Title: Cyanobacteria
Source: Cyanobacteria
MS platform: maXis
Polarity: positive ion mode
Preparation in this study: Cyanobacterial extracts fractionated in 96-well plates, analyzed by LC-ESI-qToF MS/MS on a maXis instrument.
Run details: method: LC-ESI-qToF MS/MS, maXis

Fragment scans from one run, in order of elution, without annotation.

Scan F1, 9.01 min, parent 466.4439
- 109.0981 | 49
- 151.0714 | 47
- 190.0862 | 104
- 217.1221 | 51
- 321.2155 | 51
- 337.1764 | 60
- 407.2897 | 101
- 463.2779 | 147
- 464.3142 | 999

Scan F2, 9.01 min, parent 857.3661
- 115.0569 | 64
- 121.0625 | 63
- 147.1166 | 63
- 169.0464 | 72
- 173.0184 | 148
- 175.0359 | 108
- 177.0952 | 68
- 183.1194 | 62
- 218.1972 | 62
- 273.2150 | 136
- 274.2198 | 88
- 277.0952 | 73
- 281.1875 | 72
- 336.1651 | 64
- 381.3148 | 100
- 400.3008 | 69
- 401.2688 | 71
- 419.2490 | 122
- 425.2684 | 201
- 426.2691 | 93
- 428.3650 | 66
- 432.2650 | 64
- 433.2724 | 101
- 447.2499 | 999
- 447.3105 | 82
- 448.2523 | 404
- 449.2541 | 190
- 465.2649 | 95
- 466.2581 | 81
- 466.5275 | 92
- 543.3204 | 72
- 566.3099 | 88
- 583.2733 | 63
- 839.5341 | 66
- 855.5121 | 68
- 855.5697 | 88

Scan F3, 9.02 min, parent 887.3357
- 157.0983 | 293
- 187.0309 | 200
- 213.0316 | 216
- 255.2110 | 213
- 273.2159 | 226
- 274.2228 | 243
- 289.1170 | 193
- 293.0788 | 190
- 321.2118 | 476
- 339.2176 | 972
- 351.1550 | 196
- 363.1410 | 193
- 418.2492 | 226
- 425.2637 | 266
- 426.2649 | 196
- 427.2813 | 260
- 433.2791 | 216
- 447.2479 | 825
- 448.2486 | 413
- 463.2406 | 999
- 464.2428 | 433
- 466.5317 | 286
- 467.5332 | 373
- 483.3126 | 210
- 494.5636 | 306
- 603.4708 | 509
- 611.2472 | 206
- 613.2761 | 340
- 849.5223 | 193
- 859.5141 | 193
- 873.5249 | 206
- 883.5306 | 682
- 884.5447 | 509
- 885.3158 | 266
- 885.4899 | 353
- 885.5630 | 196

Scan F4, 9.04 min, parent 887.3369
- 95.0871 | 293
- 135.1173 | 319
- 177.1208 | 288
- 255.2172 | 303
- 273.2209 | 533
- 274.2250 | 356
- 321.2074 | 418
- 339.2246 | 356
- 340.2112 | 476
- 343.0625 | 288
- 357.2321 | 413
- 368.1727 | 303
- 425.2657 | 999
- 441.2643 | 387
- 443.2729 | 392
- 447.2466 | 994
- 448.2519 | 612
- 458.3026 | 387
- 463.2429 | 298
- 467.5295 | 298
- 495.5610 | 350
- 555.2792 | 335
- 603.4644 | 476
- 604.4519 | 309
- 605.7842 | 298
- 613.2781 | 601
- 804.5183 | 356
- 831.5014 | 303
- 866.5256 | 361
- 867.5487 | 700
- 883.5281 | 696
- 884.5232 | 889
- 884.5839 | 471
- 885.4816 | 387
- 885.5721 | 387
- 885.6991 | 293

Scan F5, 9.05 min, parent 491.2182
- 131.0719 | 335
- 141.1285 | 315
- 145.1013 | 308
- 214.1574 | 363
- 217.0792 | 329
- 219.0332 | 315
- 239.1094 | 370
- 267.0269 | 329
- 279.2096 | 363
- 307.1458 | 390
- 321.2103 | 411
- 340.7268 | 404
- 341.1273 | 308
- 364.2931 | 315
- 367.1737 | 376
- 381.1795 | 363
- 390.2377 | 363
- 421.2340 | 349
- 430.7163 | 493
- 432.2921 | 616
- 433.2755 | 315
- 435.7650 | 322
- 447.2098 | 322
- 447.2486 | 999
- 448.2467 | 671
- 458.7988 | 329
- 458.9821 | 315
- 463.2409 | 322
- 466.6960 | 322
- 471.2737 | 418
- 474.7721 | 500
- 481.2640 | 342
- 481.3295 | 349
- 487.3827 | 342
- 488.5902 | 308
- 488.8321 | 465

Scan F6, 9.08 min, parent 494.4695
- 123.1140 | 133
- 147.1168 | 86
- 151.0746 | 122
- 153.0695 | 84
- 158.9696 | 87
- 175.1494 | 82
- 203.1133 | 91
- 205.1174 | 86
- 209.1121 | 82
- 226.9477 | 213
- 258.2241 | 104
- 270.3112 | 122
- 288.9221 | 245
- 289.9267 | 80
- 307.1598 | 78
- 323.1809 | 80
- 324.1842 | 87
- 325.0697 | 99
- 327.1178 | 97
- 342.2049 | 99
- 374.1420 | 104
- 382.9336 | 118
- 417.7211 | 116
- 435.2376 | 103
- 446.2542 | 114
- 447.2583 | 91
- 453.7325 | 99
- 461.7315 | 87
- 463.2858 | 84
- 470.2706 | 89
- 476.7046 | 82
- 477.1478 | 78
- 479.2625 | 80
- 491.3144 | 999
- 492.3151 | 868
- 492.3897 | 87

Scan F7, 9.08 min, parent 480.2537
- 109.0983 | 248
- 125.1513 | 345
- 155.0800 | 254
- 155.1469 | 291
- 192.0387 | 230
- 205.1066 | 999
- 217.0089 | 218
- 231.1402 | 272
- 288.0697 | 284
- 297.2088 | 224
- 298.9849 | 242
- 301.6746 | 248
- 307.2505 | 212
- 312.8035 | 284
- 370.8010 | 309
- 387.0291 | 284
- 388.0828 | 279
- 411.2195 | 291
- 411.7926 | 218
- 417.2780 | 339
- 426.7324 | 236
- 429.0043 | 230
- 437.2891 | 212
- 445.2784 | 218
- 455.8288 | 291
- 477.2942 | 830
- 477.3391 | 315
- 478.2981 | 751

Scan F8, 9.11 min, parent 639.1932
- 128.9504 | 156
- 160.1230 | 185
- 191.1103 | 160
- 366.9483 | 160
- 415.3287 | 188
- 420.2257 | 192
- 448.2050 | 221
- 448.2618 | 292
- 452.2293 | 167
- 467.2357 | 164
- 476.2435 | 181
- 477.2672 | 160
- 478.1953 | 164
- 491.1991 | 224
- 491.3026 | 181
- 494.2665 | 235
- 503.2436 | 999
- 504.2439 | 235
- 505.2470 | 167
- 521.2875 | 238
- 522.2867 | 302
- 522.3241 | 160
- 549.2830 | 661
- 549.3391 | 213
- 550.2771 | 299
- 551.2720 | 192
- 566.2823 | 313
- 567.2861 | 206
- 568.2980 | 366
- 570.3380 | 160
- 593.2741 | 203
- 594.2825 | 221
- 595.3226 | 334
- 596.3282 | 295
- 597.3513 | 221
- 623.5036 | 174

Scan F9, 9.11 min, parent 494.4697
- 95.0716 | 229
- 135.1141 | 163
- 144.0604 | 238
- 171.0054 | 233
- 187.0691 | 173
- 217.1082 | 280
- 220.0323 | 233
- 226.9511 | 416
- 242.2949 | 252
- 271.3325 | 196
- 288.9172 | 215
- 302.3312 | 177
- 325.1913 | 187
- 325.9416 | 177
- 333.1441 | 191
- 344.2209 | 201
- 362.9267 | 215
- 395.1819 | 243
- 400.1736 | 182
- 411.1422 | 168
- 424.3429 | 163
- 430.2699 | 163
- 431.2983 | 210
- 432.2927 | 266
- 436.5041 | 182
- 437.7480 | 177
- 445.3618 | 163
- 451.3700 | 224
- 454.7582 | 205
- 464.2827 | 210
- 471.2457 | 215
- 489.5004 | 187
- 491.0116 | 182
- 491.3125 | 747
- 492.3140 | 999
- 492.7945 | 201

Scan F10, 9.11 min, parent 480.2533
- 131.0831 | 291
- 135.0748 | 335
- 165.0942 | 236
- 168.1138 | 285
- 173.0750 | 192
- 199.1454 | 241
- 204.1013 | 543
- 205.1057 | 999
- 206.0830 | 236
- 213.0869 | 231
- 233.1591 | 225
- 258.1534 | 285
- 260.1650 | 241
- 265.9676 | 209
- 267.1761 | 247
- 277.2543 | 209
- 303.2452 | 236
- 327.1497 | 252
- 368.7878 | 357
- 371.0918 | 269
- 383.2408 | 335
- 387.2086 | 241
- 414.3358 | 258
- 425.2533 | 225
- 435.2910 | 209
- 437.2610 | 225
- 441.2854 | 198
- 449.4781 | 225
- 450.2293 | 214
- 452.2736 | 318
- 460.7224 | 263
- 461.2265 | 329
- 468.8816 | 198
- 477.3015 | 736
- 478.1866 | 247
- 478.2900 | 757

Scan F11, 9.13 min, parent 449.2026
- 123.1130 | 48
- 137.1341 | 54
- 147.1170 | 48
- 153.0181 | 99
- 179.1831 | 45
- 193.0487 | 999
- 194.0513 | 127
- 195.0254 | 138
- 221.2214 | 42
- 239.2360 | 430
- 240.2363 | 91
- 281.2467 | 76
- 381.2989 | 48
- 431.2788 | 247
- 432.2780 | 93
- 447.2461 | 134

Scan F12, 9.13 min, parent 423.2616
- 93.0705 | 309
- 107.0836 | 377
- 109.0997 | 381
- 118.8899 | 256
- 129.0682 | 323
- 131.0807 | 454
- 133.0972 | 314
- 135.0797 | 266
- 147.1171 | 352
- 151.0749 | 483
- 161.1357 | 575
- 165.1297 | 290
- 175.1441 | 290
- 177.1578 | 280
- 187.1461 | 314
- 199.1458 | 280
- 205.1233 | 391
- 213.1579 | 434
- 215.1795 | 319
- 227.1825 | 381
- 230.2006 | 256
- 241.1918 | 391
- 255.2115 | 333
- 271.1299 | 270
- 273.2161 | 285
- 279.2201 | 266
- 288.9169 | 266
- 295.2467 | 352
- 297.2605 | 372
- 307.2368 | 444
- 311.2721 | 999
- 331.2299 | 266
- 349.2829 | 613
- 365.3157 | 275
- 367.3017 | 985
- 393.3418 | 719

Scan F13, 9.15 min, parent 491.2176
- 117.0725 | 145
- 122.0986 | 136
- 163.0501 | 141
- 171.0035 | 169
- 173.0155 | 114
- 177.0908 | 105
- 187.1488 | 102
- 189.1631 | 126
- 191.1029 | 102
- 201.0913 | 102
- 211.0623 | 138
- 215.0033 | 112
- 219.1339 | 105
- 219.1722 | 107
- 226.9521 | 131
- 279.1439 | 110
- 289.9580 | 119
- 326.1621 | 117
- 379.8376 | 107
- 391.1434 | 136
- 399.2285 | 133
- 404.4897 | 102
- 423.3445 | 367
- 424.3420 | 184
- 426.3103 | 112
- 431.2904 | 999
- 432.2985 | 522
- 434.2763 | 107
- 447.2473 | 193
- 456.2039 | 107
- 458.2377 | 133
- 472.2417 | 105
- 488.5080 | 155
- 489.1547 | 102
- 489.2956 | 241
- 489.3511 | 105

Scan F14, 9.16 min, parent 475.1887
- 131.0928 | 354
- 135.9045 | 372
- 207.2065 | 336
- 211.1404 | 354
- 224.9123 | 327
- 227.1949 | 409
- 229.0854 | 372
- 231.1530 | 445
- 239.9662 | 318
- 243.0833 | 381
- 253.1880 | 372
- 302.2044 | 454
- 335.2151 | 391
- 336.9244 | 409
- 355.1802 | 391
- 371.1201 | 345
- 399.2444 | 354
- 405.2064 | 345
- 412.2240 | 281
- 414.2767 | 427
- 434.7782 | 490
- 437.2836 | 372
- 446.2515 | 409
- 472.2545 | 999
- 472.3368 | 363
- 472.5141 | 354
- 473.1934 | 935
- 473.2875 | 391
- 473.3398 | 472
- 475.1953 | 690

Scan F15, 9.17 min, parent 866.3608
- 102.8941 | 113
- 121.1003 | 143
- 135.1160 | 166
- 147.1147 | 107
- 153.0527 | 129
- 159.1156 | 196
- 163.1162 | 141
- 173.1405 | 113
- 209.1156 | 137
- 217.1942 | 115
- 235.1391 | 113
- 257.2256 | 383
- 273.2192 | 731
- 275.2309 | 287
- 285.2036 | 121
- 327.2325 | 119
- 389.2411 | 111
- 397.2651 | 155
- 407.2622 | 172
- 415.1862 | 119
- 419.2935 | 115
- 425.2668 | 999
- 426.2726 | 343
- 427.2788 | 170
- 441.2585 | 131
- 447.2411 | 176
- 466.5279 | 174
- 492.3064 | 109
- 573.2699 | 107
- 819.5195 | 121
- 847.5038 | 107
- 848.5339 | 117
- 850.5184 | 125
- 862.4968 | 287
- 863.5139 | 335
- 864.5162 | 137

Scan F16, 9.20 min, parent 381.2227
- 107.9683 | 802
- 127.1266 | 710
- 137.1290 | 487
- 175.1464 | 605
- 177.1561 | 473
- 213.1565 | 526
- 221.1078 | 578
- 227.0469 | 473
- 242.9363 | 697
- 245.2212 | 460
- 258.1948 | 460
- 264.9171 | 460
- 270.8474 | 460
- 277.7215 | 487
- 283.1360 | 736
- 301.1342 | 500
- 315.2429 | 487
- 331.1747 | 618
- 349.2856 | 500
- 369.3571 | 684
- 379.2017 | 999
- 379.2788 | 539

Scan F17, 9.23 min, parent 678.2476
- 145.1026 | 344
- 151.0744 | 351
- 153.0521 | 365
- 156.1372 | 641
- 177.0954 | 310
- 217.0441 | 289
- 229.1597 | 289
- 275.2205 | 338
- 300.2072 | 358
- 361.0264 | 351
- 362.1539 | 310
- 365.0983 | 283
- 407.2220 | 283
- 409.3086 | 331
- 413.1783 | 310
- 427.2828 | 283
- 429.8243 | 303
- 447.2543 | 289
- 456.3594 | 276
- 478.2171 | 276
- 479.2140 | 310
- 484.2582 | 303
- 485.2483 | 276
- 491.2738 | 999
- 492.2698 | 503
- 507.2234 | 289
- 549.2708 | 324
- 550.2225 | 351
- 591.2570 | 344
- 592.2576 | 289
- 601.3605 | 296
- 604.3993 | 344
- 605.4069 | 283
- 634.3627 | 455
- 637.3755 | 303
- 675.1555 | 344

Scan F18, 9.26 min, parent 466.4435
- 120.9971 | 184
- 149.0929 | 142
- 153.0162 | 139
- 191.1134 | 160
- 195.1034 | 125
- 221.1468 | 133
- 229.1240 | 199
- 232.1246 | 148
- 240.2678 | 139
- 242.2849 | 329
- 243.0021 | 145
- 250.0186 | 119
- 275.9014 | 131
- 284.1723 | 142
- 315.6748 | 142
- 323.1891 | 172
- 389.2674 | 999
- 390.2787 | 255
- 407.2801 | 249
- 408.2351 | 122
- 417.2415 | 234
- 426.2509 | 151
- 426.7449 | 133
- 427.2149 | 519
- 429.2189 | 127
- 429.2554 | 285
- 431.2206 | 154
- 433.2600 | 175
- 435.2540 | 273
- 445.2224 | 510
- 445.3710 | 133
- 447.2281 | 264
- 454.2712 | 139
- 460.1511 | 127
- 463.2350 | 329
- 463.2925 | 225

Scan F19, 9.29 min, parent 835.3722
- 153.0180 | 90
- 169.0987 | 49
- 173.1304 | 52
- 191.0723 | 50
- 221.1115 | 52
- 227.9540 | 58
- 239.2364 | 46
- 253.1940 | 49
- 273.2174 | 48
- 329.2522 | 62
- 338.1428 | 47
- 387.2449 | 54
- 389.2680 | 103
- 390.2768 | 44
- 403.2255 | 45
- 407.2783 | 57
- 408.2779 | 101
- 411.2863 | 99
- 425.2694 | 87
- 426.2743 | 44
- 428.2789 | 42
- 428.8194 | 42
- 429.2607 | 999
- 429.8558 | 56
- 430.2620 | 223
- 445.2275 | 118
- 463.2322 | 69
- 464.2307 | 42
- 491.3216 | 44
- 511.2839 | 45
- 559.3132 | 41
- 561.3224 | 49
- 629.9012 | 50
- 831.5010 | 59
- 832.5399 | 45
- 833.4906 | 49

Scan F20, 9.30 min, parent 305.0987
- 91.0507 | 459
- 101.0534 | 378
- 107.0794 | 378
- 153.0920 | 378
- 171.1126 | 333
- 173.1305 | 486
- 192.0804 | 504
- 196.1278 | 405
- 214.1096 | 792
- 214.2306 | 450
- 214.9944 | 405
- 217.1969 | 378
- 223.1149 | 846
- 224.8733 | 342
- 232.1202 | 999
- 234.1209 | 450
- 235.1358 | 576
- 235.2762 | 432
- 236.1317 | 423
- 241.1197 | 864
- 241.2407 | 495
- 243.1017 | 396
- 244.1321 | 495
- 249.1765 | 432
- 250.1322 | 495
- 254.1353 | 441
- 263.1495 | 369
- 266.3320 | 333
- 282.1570 | 414
- 300.0702 | 396
- 303.1091 | 693

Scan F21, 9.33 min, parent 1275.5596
- 145.0826 | 81
- 151.0800 | 78
- 153.0549 | 252
- 173.1439 | 108
- 179.0637 | 79
- 221.1179 | 83
- 224.1045 | 96
- 232.1070 | 88
- 247.1363 | 93
- 247.2082 | 85
- 271.2039 | 154
- 272.1945 | 95
- 273.2229 | 181
- 274.2191 | 115
- 307.1713 | 78
- 349.2392 | 110
- 365.0999 | 76
- 389.2668 | 118
- 424.2516 | 91
- 425.2704 | 999
- 426.2681 | 254
- 430.9119 | 88
- 437.3071 | 110
- 445.1288 | 78
- 576.3163 | 181
- 645.2413 | 79
- 731.2852 | 91
- 813.5344 | 78
- 832.5064 | 79
- 833.5291 | 96
- 845.3130 | 81
- 849.5368 | 118
- 850.5411 | 152
- 851.5449 | 375
- 852.5513 | 218
- 853.5445 | 83

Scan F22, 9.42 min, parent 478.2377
- 110.1021 | 205
- 127.1109 | 153
- 148.1150 | 153
- 169.0852 | 153
- 171.1146 | 161
- 204.0993 | 999
- 205.1077 | 197
- 206.1111 | 217
- 227.1039 | 193
- 239.2382 | 157
- 246.1444 | 177
- 284.1649 | 157
- 294.1562 | 197
- 315.2712 | 153
- 326.2001 | 189
- 337.1362 | 165
- 353.2200 | 153
- 354.8598 | 149
- 368.2529 | 161
- 373.3027 | 157
- 390.2527 | 153
- 400.2729 | 185
- 417.3544 | 153
- 438.2350 | 177
- 439.1935 | 185
- 439.2978 | 144
- 441.2894 | 153
- 454.7155 | 185
- 455.2673 | 161
- 459.2925 | 317
- 464.3896 | 185
- 475.1297 | 153
- 475.2798 | 839
- 476.2825 | 955
- 476.3278 | 181
- 476.4093 | 217

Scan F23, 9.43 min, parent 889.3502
- 301.2111 | 183
- 365.1827 | 183
- 368.2109 | 187
- 377.2437 | 207
- 378.2406 | 183
- 387.1771 | 203
- 391.1062 | 195
- 394.2843 | 207
- 423.2613 | 195
- 424.2607 | 227
- 434.2743 | 227
- 447.2424 | 268
- 454.2617 | 199
- 455.2690 | 187
- 460.8332 | 280
- 463.2357 | 305
- 465.2484 | 280
- 465.2885 | 333
- 466.2568 | 195
- 469.3342 | 199
- 525.2246 | 199
- 526.2922 | 219
- 527.3427 | 203
- 556.2710 | 187
- 556.8087 | 211
- 577.7791 | 207
- 615.2800 | 317
- 654.3591 | 244
- 732.3849 | 187
- 819.4971 | 207
- 845.5286 | 999
- 846.5355 | 662
- 847.5332 | 707
- 885.5352 | 337
- 887.5198 | 333
- 887.7040 | 207

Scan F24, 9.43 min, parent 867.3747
- 107.0845 | 169
- 153.0570 | 197
- 193.0489 | 169
- 201.1673 | 237
- 205.0828 | 230
- 251.1519 | 188
- 255.2093 | 269
- 271.2102 | 255
- 273.2197 | 775
- 274.2252 | 217
- 301.0685 | 217
- 377.2451 | 330
- 378.2513 | 176
- 379.2587 | 368
- 380.2715 | 472
- 395.2473 | 308
- 397.2667 | 253
- 406.2513 | 213
- 409.2623 | 194
- 423.2522 | 454
- 424.2556 | 183
- 425.2687 | 255
- 426.2741 | 255
- 427.2802 | 522
- 428.2803 | 176
- 441.2595 | 796
- 442.2666 | 292
- 548.3081 | 167
- 549.3231 | 161
- 575.3035 | 167
- 578.3080 | 158
- 593.3058 | 255
- 831.5190 | 246
- 849.5289 | 999
- 850.5319 | 373
- 865.5148 | 312

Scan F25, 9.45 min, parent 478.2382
- 134.0915 | 166
- 136.0734 | 114
- 147.1095 | 114
- 176.0748 | 108
- 176.1065 | 141
- 177.1123 | 141
- 178.1131 | 138
- 188.1048 | 178
- 191.1765 | 144
- 203.1670 | 163
- 204.1020 | 999
- 205.1058 | 221
- 221.1703 | 123
- 223.0670 | 126
- 226.1008 | 129
- 243.1197 | 283
- 255.2043 | 138
- 257.2245 | 126
- 279.2194 | 151
- 283.1700 | 114
- 291.1985 | 166
- 311.0182 | 144
- 330.3284 | 138
- 376.2114 | 135
- 378.2133 | 114
- 409.1479 | 108
- 458.2963 | 117
- 462.3087 | 129
- 465.8365 | 135
- 475.2780 | 304
- 476.2863 | 694

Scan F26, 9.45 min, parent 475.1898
- 133.0888 | 259
- 137.1432 | 329
- 139.1123 | 240
- 149.1292 | 373
- 159.1176 | 291
- 166.0845 | 316
- 168.0340 | 341
- 172.9940 | 291
- 177.1564 | 266
- 179.0284 | 246
- 190.0995 | 240
- 191.7988 | 284
- 204.1019 | 619
- 205.1069 | 449
- 229.1268 | 303
- 255.2048 | 240
- 285.1725 | 278
- 304.0916 | 284
- 349.1337 | 278
- 360.9132 | 329
- 404.2323 | 246
- 415.2479 | 588
- 417.2696 | 266
- 425.2414 | 322
- 431.2449 | 310
- 441.2565 | 272
- 442.2602 | 253
- 449.7527 | 253
- 459.3145 | 291
- 460.2830 | 266
- 472.2385 | 316
- 473.2178 | 360
- 473.2684 | 626
- 473.3424 | 999
- 473.3953 | 379
- 473.4949 | 253

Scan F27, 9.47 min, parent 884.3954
- 109.0684 | 267
- 153.0105 | 167
- 159.0659 | 141
- 163.0959 | 225
- 273.1395 | 646
- 305.1589 | 139
- 377.1345 | 152
- 378.1419 | 150
- 379.1543 | 163
- 397.1530 | 290
- 405.1169 | 221
- 419.1335 | 147
- 423.1314 | 197
- 427.1526 | 243
- 437.1336 | 158
- 439.1145 | 143
- 441.1340 | 301
- 448.1270 | 132
- 463.1119 | 134
- 465.1196 | 162
- 466.3943 | 178
- 557.1301 | 137
- 575.1262 | 141
- 593.1267 | 197
- 813.2635 | 150
- 839.2814 | 136
- 845.2812 | 999
- 846.2935 | 334
- 849.2878 | 329
- 850.2752 | 173
- 851.2700 | 169
- 867.2849 | 737
- 868.2908 | 290
- 869.2885 | 188
- 881.3109 | 252
- 882.3088 | 173

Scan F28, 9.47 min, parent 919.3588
- 162.0837 | 706
- 203.0623 | 745
- 259.1628 | 586
- 284.9850 | 586
- 297.1238 | 573
- 367.0701 | 586
- 408.1356 | 666
- 423.1218 | 745
- 425.1418 | 999
- 426.1515 | 799
- 435.1269 | 573
- 461.1306 | 599
- 466.3979 | 612
- 467.3904 | 799
- 469.1642 | 599
- 471.1170 | 573
- 477.1454 | 958
- 483.0681 | 612
- 531.0839 | 599
- 589.0470 | 586
- 613.1072 | 599
- 624.0772 | 706
- 640.1560 | 692
- 647.6855 | 599
- 718.3168 | 586
- 806.3339 | 679
- 859.2839 | 612
- 890.2766 | 652
- 897.2381 | 972
- 902.2455 | 786
- 903.2505 | 706
- 915.3525 | 799
- 915.9256 | 626
- 916.2438 | 919
- 916.3279 | 586
- 917.3281 | 985

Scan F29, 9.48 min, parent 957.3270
- 200.8909 | 76
- 225.9540 | 78
- 226.8820 | 76
- 269.0364 | 70
- 287.0812 | 78
- 321.1591 | 110
- 425.1495 | 74
- 428.1457 | 79
- 447.1131 | 105
- 471.1082 | 999
- 472.1109 | 440
- 473.1089 | 133
- 477.2906 | 85
- 489.1135 | 117
- 503.1185 | 92
- 505.2494 | 72
- 508.4384 | 76
- 517.1967 | 78
- 518.0884 | 76
- 522.4402 | 88
- 602.0538 | 72
- 642.1884 | 72
- 791.2366 | 78
- 794.2390 | 97
- 843.2939 | 74
- 861.2401 | 78
- 878.2381 | 90
- 887.2440 | 79
- 911.2405 | 285
- 912.2336 | 247
- 913.2502 | 160
- 914.6797 | 72
- 920.2702 | 142
- 921.2983 | 74
- 921.3630 | 78
- 925.2579 | 72

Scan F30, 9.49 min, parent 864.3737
- 127.0402 | 184
- 152.9632 | 570
- 159.0230 | 217
- 185.0236 | 202
- 187.0361 | 184
- 205.0313 | 329
- 217.0275 | 251
- 255.0590 | 198
- 256.0675 | 398
- 273.0593 | 856
- 299.0544 | 264
- 377.0256 | 554
- 379.0359 | 742
- 380.0417 | 290
- 395.0261 | 313
- 397.0467 | 255
- 405.0049 | 213
- 407.0182 | 227
- 423.0034 | 662
- 424.0045 | 212
- 425.0182 | 261
- 426.0252 | 276
- 427.0344 | 646
- 441.0034 | 839
- 442.0022 | 200
- 532.0013 | 392
- 559.9705 | 229
- 571.9696 | 186
- 574.9560 | 208
- 577.9655 | 290
- 592.9542 | 239
- 823.0679 | 200
- 824.0710 | 194
- 831.0338 | 217
- 849.0295 | 999
- 850.0349 | 725

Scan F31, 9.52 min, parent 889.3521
- 142.0100 | 176
- 151.0252 | 183
- 158.9152 | 207
- 187.0931 | 226
- 199.0926 | 207
- 216.1134 | 187
- 297.0286 | 211
- 312.0678 | 187
- 312.1803 | 222
- 315.1329 | 269
- 318.1066 | 226
- 387.0383 | 176
- 419.1327 | 180
- 434.1512 | 199
- 435.1633 | 191
- 441.1709 | 258
- 450.2111 | 180
- 456.1489 | 176
- 463.0956 | 390
- 466.4026 | 281
- 475.1398 | 597
- 476.1385 | 187
- 476.1689 | 211
- 530.3906 | 180
- 537.1243 | 254
- 557.1198 | 269
- 595.0793 | 183
- 597.1176 | 180
- 803.2505 | 308
- 845.2761 | 293
- 846.2798 | 351
- 847.2590 | 242
- 858.2797 | 219
- 868.3004 | 195
- 886.2584 | 808
- 887.2549 | 999

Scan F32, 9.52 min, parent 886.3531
- 145.0585 | 512
- 154.0129 | 320
- 171.0644 | 327
- 189.1150 | 397
- 191.0047 | 295
- 213.0679 | 320
- 219.1187 | 371
- 226.8856 | 295
- 273.1359 | 596
- 274.1476 | 634
- 275.1758 | 352
- 281.1685 | 359
- 290.8888 | 295
- 379.1499 | 724
- 389.1566 | 327
- 395.0224 | 295
- 405.1218 | 403
- 425.1395 | 557
- 426.1398 | 365
- 441.1367 | 371
- 447.1122 | 487
- 460.1902 | 327
- 466.3940 | 320
- 467.3940 | 365
- 477.1201 | 339
- 572.0291 | 295
- 665.1314 | 333
- 723.1917 | 307
- 844.3324 | 397
- 845.2733 | 487
- 846.2815 | 615
- 855.2136 | 320
- 867.2823 | 442
- 882.2583 | 788
- 883.2702 | 999
- 884.2712 | 999

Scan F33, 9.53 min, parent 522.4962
- 155.0244 | 421
- 158.9127 | 526
- 175.0240 | 452
- 184.8385 | 452
- 187.0876 | 389
- 219.0657 | 463
- 223.9960 | 421
- 232.9084 | 410
- 240.1969 | 389
- 253.0303 | 379
- 270.2249 | 452
- 295.0979 | 379
- 303.1320 | 484
- 329.0356 | 641
- 329.9709 | 400
- 339.8520 | 389
- 347.9613 | 547
- 356.9175 | 463
- 386.7271 | 452
- 389.1645 | 505
- 407.1345 | 410
- 417.1143 | 400
- 448.1114 | 400
- 453.1031 | 431
- 456.1469 | 831
- 457.1502 | 400
- 460.1049 | 421
- 482.1107 | 568
- 485.1277 | 442
- 486.5836 | 442
- 488.1779 | 431
- 490.1008 | 999
- 494.1121 | 473
- 496.1135 | 568
- 506.9356 | 442
- 510.6198 | 463

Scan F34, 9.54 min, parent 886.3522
- 165.0785 | 124
- 209.0737 | 135
- 218.9806 | 153
- 255.1237 | 160
- 273.1412 | 222
- 274.1408 | 149
- 288.8365 | 122
- 313.0882 | 124
- 409.1554 | 133
- 426.1431 | 164
- 427.1558 | 151
- 437.1492 | 164
- 439.1591 | 129
- 447.1082 | 149
- 457.1630 | 131
- 463.1489 | 155
- 466.1277 | 142
- 466.3933 | 198
- 475.1400 | 158
- 521.2899 | 122
- 573.1200 | 175
- 592.1399 | 133
- 609.1224 | 129
- 845.3091 | 142
- 847.2682 | 153
- 848.2533 | 149
- 865.2737 | 195
- 866.2672 | 222
- 867.2951 | 178
- 868.2761 | 229
- 869.2802 | 151
- 873.2672 | 151
- 881.2664 | 191
- 882.2612 | 766
- 883.2636 | 999
- 884.2755 | 355

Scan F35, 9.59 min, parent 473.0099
- 115.9835 | 57
- 172.0135 | 178
- 173.0168 | 58
- 285.8676 | 61
- 415.0156 | 45
- 470.8289 | 999

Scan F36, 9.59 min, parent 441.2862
- 109.0346 | 692
- 135.0400 | 452
- 137.0505 | 951
- 149.0300 | 586
- 150.9888 | 490
- 161.0379 | 452
- 162.0416 | 452
- 166.9347 | 442
- 175.0498 | 999
- 187.9869 | 461
- 189.0247 | 605
- 190.9943 | 750
- 202.9861 | 452
- 216.9897 | 615
- 219.0053 | 529
- 221.0590 | 452
- 226.8110 | 654
- 234.0690 | 461
- 235.0299 | 961
- 252.9319 | 577
- 270.0749 | 519
- 273.0546 | 452
- 287.0644 | 500
- 288.0694 | 654
- 306.7714 | 490
- 306.9665 | 461
- 330.9747 | 452
- 366.1101 | 452
- 399.0037 | 663
- 415.0300 | 480
- 423.1008 | 845
- 425.0568 | 529
- 425.1275 | 452
- 438.2047 | 500
- 438.4921 | 490
- 438.9842 | 538

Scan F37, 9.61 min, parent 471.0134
- 116.0172 | 325
- 117.0172 | 118
- 128.1046 | 181
- 161.0841 | 77
- 172.0632 | 999
- 173.0638 | 186
- 197.0658 | 75
- 219.0633 | 79
- 220.0066 | 130
- 226.8881 | 84
- 230.0335 | 99
- 241.8994 | 82
- 243.2100 | 74
- 250.0586 | 77
- 259.0924 | 92
- 265.8825 | 123
- 267.9485 | 176
- 269.9435 | 79
- 273.0915 | 80
- 275.9659 | 74
- 285.9494 | 323
- 287.9438 | 151
- 292.0035 | 91
- 336.8228 | 132
- 397.0267 | 108
- 425.1377 | 82
- 426.1433 | 116
- 426.2912 | 82
- 438.1629 | 77
- 455.1707 | 92
- 467.4025 | 296
- 467.4753 | 91
- 468.1466 | 79
- 468.3188 | 123
- 468.4016 | 739
- 469.1518 | 542

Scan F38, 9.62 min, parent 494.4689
- 132.0170 | 229
- 153.0075 | 283
- 169.0671 | 247
- 181.0957 | 235
- 182.9693 | 223
- 196.0868 | 427
- 196.9612 | 289
- 206.9649 | 223
- 214.9894 | 283
- 226.8892 | 277
- 242.2130 | 295
- 270.2325 | 999
- 271.2338 | 265
- 273.1459 | 337
- 284.9395 | 355
- 288.8361 | 259
- 313.0182 | 277
- 327.0950 | 235
- 342.1012 | 265
- 390.0883 | 223
- 402.1490 | 247
- 413.1428 | 259
- 414.1504 | 235
- 429.1261 | 289
- 437.2003 | 283
- 449.0900 | 301
- 449.2587 | 253
- 453.0238 | 301
- 453.2355 | 277
- 454.9842 | 235
- 459.2656 | 277
- 463.1222 | 331
- 491.0698 | 223
- 491.1718 | 331
- 492.4081 | 325

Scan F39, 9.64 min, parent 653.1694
- 194.1130 | 194
- 272.2049 | 194
- 354.1930 | 198
- 387.2828 | 194
- 421.2461 | 458
- 422.2484 | 544
- 451.2744 | 294
- 452.2960 | 212
- 465.2184 | 492
- 466.2282 | 603
- 491.2450 | 205
- 492.2221 | 283
- 503.2379 | 812
- 504.2416 | 618
- 521.2859 | 440
- 535.2753 | 250
- 537.2310 | 253
- 538.2544 | 328
- 547.2463 | 305
- 549.2816 | 510
- 550.2819 | 376
- 551.2546 | 309
- 552.2874 | 324
- 566.2838 | 999
- 567.2859 | 276
- 568.3068 | 444
- 575.2652 | 224
- 576.2601 | 451
- 593.2703 | 421
- 594.2740 | 406
- 595.2786 | 235
- 609.3019 | 369
- 620.9323 | 209
- 635.2734 | 667
- 636.2866 | 313
- 651.2274 | 224

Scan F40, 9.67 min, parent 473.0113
- 107.0935 | 89
- 116.0521 | 149
- 128.1425 | 114
- 133.0795 | 93
- 138.1400 | 112
- 158.9669 | 91
- 163.0724 | 84
- 172.1142 | 294
- 174.1135 | 96
- 217.0995 | 84
- 235.1474 | 138
- 235.2054 | 86
- 260.2197 | 89
- 265.9612 | 112
- 270.9787 | 107
- 272.0738 | 131
- 272.2150 | 98
- 283.2067 | 96
- 286.0394 | 93
- 287.0436 | 98
- 307.2153 | 91
- 341.1343 | 114
- 386.7117 | 86
- 433.3505 | 82
- 436.3505 | 103
- 455.2805 | 96
- 457.3419 | 89
- 458.3254 | 112
- 470.2954 | 140
- 470.3680 | 114
- 470.6802 | 133
- 470.7968 | 98
- 471.1056 | 999
- 471.2686 | 184
- 471.3149 | 100
- 471.3668 | 84
